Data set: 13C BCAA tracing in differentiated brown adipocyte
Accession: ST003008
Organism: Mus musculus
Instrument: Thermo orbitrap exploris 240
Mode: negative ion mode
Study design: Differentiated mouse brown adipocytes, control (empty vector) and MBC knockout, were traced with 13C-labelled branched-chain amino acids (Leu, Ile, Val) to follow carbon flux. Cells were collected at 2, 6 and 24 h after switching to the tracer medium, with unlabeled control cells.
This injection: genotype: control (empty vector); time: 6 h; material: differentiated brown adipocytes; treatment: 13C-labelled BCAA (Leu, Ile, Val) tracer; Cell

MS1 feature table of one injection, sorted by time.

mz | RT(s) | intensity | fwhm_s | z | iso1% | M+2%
419.2388 | 32 | 1.4e5 | 1 | - | - | -
318.9333 | 32 | 1.3e5 | 1 | - | - | -
160.9566 | 32 | 1.3e5 | 2 | - | - | -
78.9189 | 32 | 9.7e4 | 9 | - | - | -
254.0694 | 32 | 8.6e4 | 1 | - | - | -
291.1273 | 32 | 8.0e4 | 4 | - | - | -
277.1116 | 32 | 7.9e4 | 1 | - | - | -
336.1492 | 32 | 7.7e4 | 3 | - | - | -
410.1616 | 33 | 1.1e6 | 3 | 1 | 19 | -
305.1759 | 33 | 4.2e5 | 2 | - | - | -
455.2683 | 33 | 2.9e5 | 2 | - | - | -
226.0180 | 33 | 2.8e5 | 2 | - | - | -
258.1219 | 33 | 2.5e5 | 3 | - | - | -
208.9405 | 33 | 2.2e5 | 3 | - | - | -
201.0227 | 33 | 1.8e5 | 2 | - | - | -
243.0333 | 33 | 1.8e5 | 2 | - | - | -
687.3734 | 33 | 1.7e5 | 2 | - | - | -
81.2965 | 33 | 1.5e5 | 2 | - | - | -
437.1764 | 33 | 1.4e5 | 2 | - | - | -
256.9612 | 33 | 1.1e5 | 6 | - | - | -
292.8915 | 33 | 1.0e5 | 4 | - | - | -
381.3734 | 33 | 1.0e5 | 4 | - | - | -
495.3362 | 33 | 9.8e4 | 2 | - | - | -
505.1642 | 33 | 9.6e4 | 2 | - | - | -
118.9269 | 33 | 8.6e4 | 4 | - | - | -
255.9922 | 33 | 7.6e4 | 3 | - | - | -
212.0024 | 33 | 8.6e5 | 3 | - | - | -
130.9442 | 33 | 6.3e5 | 2 | - | - | -
651.3762 | 33 | 5.0e5 | 2 | - | - | -
161.9136 | 33 | 3.5e5 | 4 | - | - | -
423.1611 | 33 | 3.4e5 | 2 | - | - | -
673.3582 | 33 | 3.2e5 | 2 | - | - | -
426.1356 | 33 | 3.0e5 | 3 | - | - | -
441.2525 | 33 | 2.8e5 | 2 | - | - | -
417.2104 | 33 | 2.8e5 | 3 | - | - | -
383.1424 | 33 | 2.6e5 | 3 | - | - | -
665.3918 | 33 | 2.4e5 | 2 | - | - | -
489.1905 | 33 | 2.2e5 | 2 | - | - | -
277.1809 | 33 | 2.1e5 | 2 | - | - | -
111.9472 | 33 | 1.8e5 | 14 | - | - | -
201.9664 | 33 | 1.6e5 | 4 | - | - | -
425.1093 | 33 | 1.2e5 | 2 | - | - | -
233.0854 | 33 | 1.1e5 | 2 | - | - | -
221.0127 | 33 | 1.0e5 | 4 | - | - | -
311.9016 | 33 | 7.5e4 | 4 | - | - | -
396.1459 | 34 | 8.6e5 | 3 | 1 | 18 | -
637.3602 | 34 | 6.0e5 | 2 | 1 | 43 | -
277.1446 | 34 | 5.8e5 | 3 | - | - | -
183.0118 | 34 | 5.5e5 | 3 | - | - | -
623.3449 | 34 | 4.8e5 | 3 | - | - | -
467.3046 | 34 | 4.6e5 | 2 | - | - | -
659.3422 | 34 | 4.0e5 | 2 | - | - | -
409.1454 | 34 | 2.8e5 | 3 | - | - | -
645.3270 | 34 | 2.6e5 | 3 | - | - | -
249.1499 | 34 | 2.2e5 | 3 | - | - | -
412.1200 | 34 | 2.1e5 | 3 | - | - | -
129.0306 | 34 | 1.9e5 | 11 | - | - | -
475.1747 | 34 | 1.8e5 | 3 | - | - | -
369.1270 | 34 | 1.8e5 | 3 | - | - | -
411.0938 | 34 | 1.5e5 | 2 | - | - | -
200.9864 | 34 | 1.4e5 | 4 | - | - | -
249.0799 | 34 | 1.3e5 | 6 | - | - | -
236.1089 | 34 | 1.2e5 | 3 | - | - | -
199.1705 | 34 | 1.1e5 | 6 | - | - | -
322.1333 | 34 | 8.9e4 | 3 | - | - | -
379.1558 | 35 | 9.4e5 | 3 | - | - | -
382.1302 | 35 | 5.7e5 | 3 | - | - | -
337.1846 | 35 | 3.8e5 | 4 | - | - | -
135.9711 | 35 | 1.6e5 | 13 | - | - | -
198.0045 | 35 | 1.2e5 | 3 | - | - | -
282.0577 | 35 | 1.1e5 | 3 | - | - | -
203.0326 | 35 | 9.6e4 | 4 | - | - | -
309.1533 | 35 | 9.5e5 | 4 | - | - | -
323.1689 | 35 | 6.6e5 | 4 | - | - | -
447.0640 | 36 | 1.0e6 | 3 | - | - | -
203.0021 | 36 | 7.1e5 | 4 | - | - | -
295.1375 | 36 | 6.9e5 | 4 | - | - | -
167.0378 | 36 | 5.1e5 | 4 | - | - | -
497.0933 | 36 | 4.8e5 | 5 | - | - | -
149.0096 | 36 | 3.9e5 | 4 | - | - | -
338.2413 | 36 | 2.8e5 | 4 | - | - | -
126.9530 | 36 | 2.7e5 | 4 | - | - | -
116.0353 | 36 | 1.8e5 | 13 | - | - | -
100.9336 | 36 | 1.6e5 | 11 | - | - | -
265.0752 | 36 | 1.5e5 | 15 | - | - | -
297.0473 | 37 | 8.7e5 | 3 | - | - | -
115.9208 | 37 | 8.3e5 | 12 | - | - | -
91.0220 | 37 | 8.1e5 | 3 | - | - | -
561.0728 | 37 | 4.6e5 | 3 | - | - | -
569.2439 | 37 | 3.3e5 | 3 | - | - | -
416.0218 | 37 | 2.0e5 | 4 | - | - | -
181.9917 | 37 | 2.0e5 | 5 | - | - | -
186.0772 | 37 | 1.5e5 | 11 | - | - | -
451.0911 | 37 | 1.3e5 | 3 | - | - | -
437.0403 | 37 | 1.0e5 | 3 | - | - | -
291.1984 | 37 | 9.5e4 | 5 | - | - | -
126.9957 | 38 | 9.0e5 | 3 | - | - | -
349.2051 | 38 | 7.1e5 | 3 | - | - | -
255.9632 | 38 | 7.0e5 | 3 | - | - | -
224.0280 | 38 | 6.8e5 | 4 | - | - | -
